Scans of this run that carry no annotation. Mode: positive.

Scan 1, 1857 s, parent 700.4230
#1 184.018/13
#2 191.085/25
#3 263.100/7
#4 325.249/9
#5 410.322/18
#6 420.810/6
#7 482.357/94
#8 532.252/37
#9 586.958/7
#10 588.382/41
#11 602.494/6
#12 615.119/13
#13 623.022/8
#14 640.393/7
#15 644.263/100
#16 682.668/21
#17 683.509/9
#18 690.652/6

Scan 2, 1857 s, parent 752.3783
#1 184.071/3
#2 191.140/2
#3 213.122/4
#4 245.111/3
#5 340.123/1
#6 530.255/11
#7 546.250/2
#8 548.265/2
#9 562.244/44
#10 694.336/2
#11 695.307/3
#12 709.359/3
#13 752.377/100

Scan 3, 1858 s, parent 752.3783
#1 477.312/9
#2 530.285/80
#3 546.332/7
#4 548.330/4
#5 562.320/100
#6 563.388/11
#7 694.481/5
#8 695.461/12
#9 696.434/9
#10 708.589/7
#11 709.426/12
#12 724.512/3
#13 734.631/4

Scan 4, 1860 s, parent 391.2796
#1 113.056/29
#2 148.942/89
#3 166.963/16
#4 261.060/24
#5 279.072/100
#6 373.314/8

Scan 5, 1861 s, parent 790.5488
#1 184.033/7
#2 441.364/3
#3 588.210/3
#4 591.422/10
#5 603.683/4
#6 605.605/100
#7 607.580/4
#8 649.591/6
#9 650.596/7
#10 676.180/3
#11 690.526/10
#12 692.612/3
#13 693.319/3
#14 730.521/4
#15 731.506/16
#16 772.652/27
#17 773.668/5

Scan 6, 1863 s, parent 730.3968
#1 109.100/3
#2 135.079/12
#3 149.094/5
#4 151.073/12
#5 177.125/19
#6 184.071/100
#7 185.151/6
#8 189.125/3
#9 191.140/55
#10 205.120/35
#11 207.135/23
#12 339.285/9
#13 730.398/7

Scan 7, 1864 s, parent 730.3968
#1 184.070/19
#2 207.121/10
#3 329.282/9
#4 492.360/7
#5 496.314/33
#6 510.247/7
#7 511.371/16
#8 524.333/18
#9 606.394/8
#10 618.591/10
#11 656.528/7
#12 659.832/11
#13 670.478/29
#14 672.669/7
#15 674.332/100
#16 675.165/7
#17 702.398/36
#18 712.161/53

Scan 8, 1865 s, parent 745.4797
#1 183.972/87
#2 191.113/46
#3 410.147/40
#4 508.405/11
#5 532.151/22
#6 554.294/30
#7 555.314/57
#8 587.687/7
#9 588.372/32
#10 604.750/10
#11 644.272/100
#12 684.947/6
#13 685.577/8
#14 686.507/9
#15 699.573/8
#16 700.445/95
#17 726.816/19
#18 727.751/28

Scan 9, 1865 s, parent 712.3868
#1 135.079/17
#2 149.094/9
#3 163.146/4
#4 177.125/13
#5 184.071/16
#6 191.140/100
#7 203.104/15
#8 205.119/10
#9 494.256/3
#10 522.251/5
#11 600.269/6
#12 684.395/7
#13 712.391/10

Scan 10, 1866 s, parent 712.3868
#1 264.267/8
#2 494.344/8
#3 506.311/5
#4 522.296/19
#5 552.008/5
#6 590.470/5
#7 600.374/8
#8 651.410/15
#9 652.440/16
#10 653.532/8
#11 656.343/23
#12 668.692/9
#13 684.398/100
#14 685.298/5
#15 693.585/8
#16 694.621/7
#17 695.335/9
#18 703.592/9

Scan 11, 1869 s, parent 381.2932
#1 217.153/2
#2 219.150/1
#3 221.112/3
#4 227.160/2
#5 243.202/2
#6 265.220/4
#7 291.720/1
#8 295.181/2
#9 315.386/1
#10 321.220/3
#11 323.103/2
#12 325.236/3
#13 337.271/6
#14 339.062/3
#15 345.423/4
#16 363.293/21
#17 364.286/6
#18 381.297/100

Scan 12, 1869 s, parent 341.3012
#1 95.084/10
#2 97.100/5
#3 103.074/1
#4 109.100/7
#5 111.115/3
#6 117.090/1
#7 121.100/1
#8 123.115/4
#9 125.131/1
#10 137.131/2
#11 151.146/1
#12 201.182/1
#13 249.254/1
#14 267.265/3
#15 285.275/11
#16 341.301/100

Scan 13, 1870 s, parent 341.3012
#1 95.079/20
#2 97.101/16
#3 109.147/23
#4 123.088/16
#5 125.137/5
#6 137.164/16
#7 151.128/7
#8 165.179/5
#9 179.222/6
#10 207.216/3
#11 247.205/4
#12 249.314/15
#13 267.255/66
#14 281.212/4
#15 285.269/100
#16 323.318/14

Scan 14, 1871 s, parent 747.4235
#1 184.018/100
#2 185.034/7
#3 329.243/3
#4 463.392/5
#5 464.233/5
#6 466.347/4
#7 520.259/4
#8 563.645/18
#9 607.701/5
#10 649.505/3
#11 663.275/6
#12 687.628/8
#13 689.366/5
#14 690.243/5
#15 702.655/7
#16 729.566/6
#17 730.566/36
#18 731.596/5

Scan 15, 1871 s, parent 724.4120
#1 135.079/4
#2 191.140/14
#3 192.144/7
#4 213.122/55
#5 214.125/29
#6 532.271/38
#7 533.274/100
#8 534.276/34
#9 724.412/33

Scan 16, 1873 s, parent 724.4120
#1 532.305/40
#2 533.291/100
#3 534.271/29

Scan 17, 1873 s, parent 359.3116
#1 91.053/6
#2 227.921/5
#3 229.921/9
#4 267.964/10
#5 268.296/17
#6 269.962/21
#7 300.842/4
#8 318.852/100
#9 319.856/3
#10 328.848/26
#11 341.202/4

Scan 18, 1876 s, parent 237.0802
#1 116.967/80
#2 134.977/10
#3 195.034/100
#4 237.080/7

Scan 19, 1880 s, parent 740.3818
#1 184.100/5
#2 483.279/6
#3 522.332/7
#4 548.308/17
#5 549.318/62
#6 550.316/31
#7 556.441/6
#8 655.296/6
#9 680.302/25
#10 681.555/100
#11 682.558/8
#12 696.559/9
#13 697.538/10
#14 704.624/6
#15 713.336/5
#16 721.501/14
#17 722.560/15
#18 723.461/25

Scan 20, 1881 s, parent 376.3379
#1 133.023/17
#2 139.065/20
#3 151.142/30
#4 203.073/14
#5 216.032/64
#6 227.253/18
#7 244.095/59
#8 288.154/35
#9 302.263/18
#10 316.092/35
#11 321.142/18
#12 332.038/21
#13 334.241/21
#14 341.089/41
#15 355.762/23
#16 358.315/100
#17 359.293/90
#18 360.303/14

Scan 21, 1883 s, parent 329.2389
#1 161.143/8
#2 175.025/15
#3 177.072/7
#4 181.012/6
#5 187.035/11
#6 197.097/9
#7 203.068/11
#8 209.085/37
#9 247.282/6
#10 251.061/44
#11 252.998/100
#12 255.291/5
#13 268.164/15
#14 269.164/10
#15 286.952/9
#16 300.359/9
#17 311.204/84
#18 312.017/8

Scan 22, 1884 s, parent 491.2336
#1 207.973/4
#2 208.981/5
#3 223.975/13
#4 224.976/100
#5 487.203/12
#6 489.218/39
#7 491.233/59

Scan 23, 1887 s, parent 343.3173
#1 123.096/17
#2 125.051/18
#3 153.044/14
#4 175.040/21
#5 211.200/13
#6 215.017/13
#7 217.104/18
#8 231.234/27
#9 240.179/46
#10 243.065/61
#11 251.224/30
#12 269.249/44
#13 283.201/26
#14 285.124/33
#15 297.367/13
#16 301.228/26
#17 325.175/100
#18 343.321/38

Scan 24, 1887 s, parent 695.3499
#1 146.980/15
#2 170.151/7
#3 184.071/100
#4 185.075/16
#5 186.075/9
#6 191.137/7
#7 213.122/13
#8 219.142/6
#9 311.289/7
#10 329.238/36
#11 330.242/10
#12 342.106/6
#13 504.205/11
#14 505.201/8
#15 506.349/7
#16 532.240/11
#17 533.237/9
#18 583.608/6

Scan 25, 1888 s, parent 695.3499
#1 184.023/35
#2 329.333/61
#3 382.014/22
#4 468.396/33
#5 505.347/30
#6 506.374/28
#7 553.054/23
#8 571.574/25
#9 597.557/39
#10 621.393/41
#11 635.432/87
#12 636.546/89
#13 639.269/29
#14 651.480/26
#15 663.483/33
#16 677.430/100
#17 678.635/23
#18 686.885/23

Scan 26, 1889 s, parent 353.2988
#1 156.071/5
#2 197.107/6
#3 209.058/8
#4 223.095/6
#5 228.117/6
#6 233.259/8
#7 239.246/13
#8 241.194/7
#9 265.072/7
#10 291.264/10
#11 295.122/18
#12 307.290/8
#13 311.020/24
#14 312.165/6
#15 317.369/14
#16 335.202/100
#17 335.931/6
#18 343.690/6

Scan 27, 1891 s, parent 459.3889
#1 134.000/19
#2 134.985/4
#3 158.000/11
#4 173.031/4
#5 175.026/100
#6 176.021/3
#7 193.036/3
#8 347.138/3
#9 401.241/6
#10 403.197/10

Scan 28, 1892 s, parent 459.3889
#1 134.076/7
#2 158.006/12
#3 175.045/81
#4 339.291/13
#5 361.272/7
#6 371.138/11
#7 389.337/8
#8 399.298/25
#9 400.196/33
#10 401.137/74
#11 403.245/55
#12 415.303/9
#13 422.935/13
#14 429.872/9
#15 438.423/7
#16 441.287/100
#17 442.309/20
#18 449.810/10

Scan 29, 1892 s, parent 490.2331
#1 95.084/9
#2 97.100/9
#3 109.100/8
#4 111.116/5
#5 123.115/4
#6 133.100/4
#7 147.115/4
#8 207.982/4
#9 222.974/92
#10 223.975/100
#11 224.976/36
#12 263.234/5
#13 279.228/4
#14 485.197/8
#15 486.201/13
#16 487.207/44
#17 488.217/44
#18 490.233/69

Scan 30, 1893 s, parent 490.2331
#1 263.237/3
#2 390.352/5
#3 402.132/4
#4 429.335/4
#5 431.382/7
#6 445.382/3
#7 457.454/5
#8 463.049/5
#9 470.269/6
#10 471.280/11
#11 472.511/18
#12 473.341/13
#13 481.522/11
#14 483.809/4
#15 485.270/5
#16 486.231/5
#17 487.238/100
#18 488.237/57

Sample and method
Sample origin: Homo sapiens
Instrument: LTQ Orbitrap Velos
Treatment: mock infection
Time: 7 h
Material: cultured lung cells, lipid extract
Extract: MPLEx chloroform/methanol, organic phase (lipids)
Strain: Calu-3
Method: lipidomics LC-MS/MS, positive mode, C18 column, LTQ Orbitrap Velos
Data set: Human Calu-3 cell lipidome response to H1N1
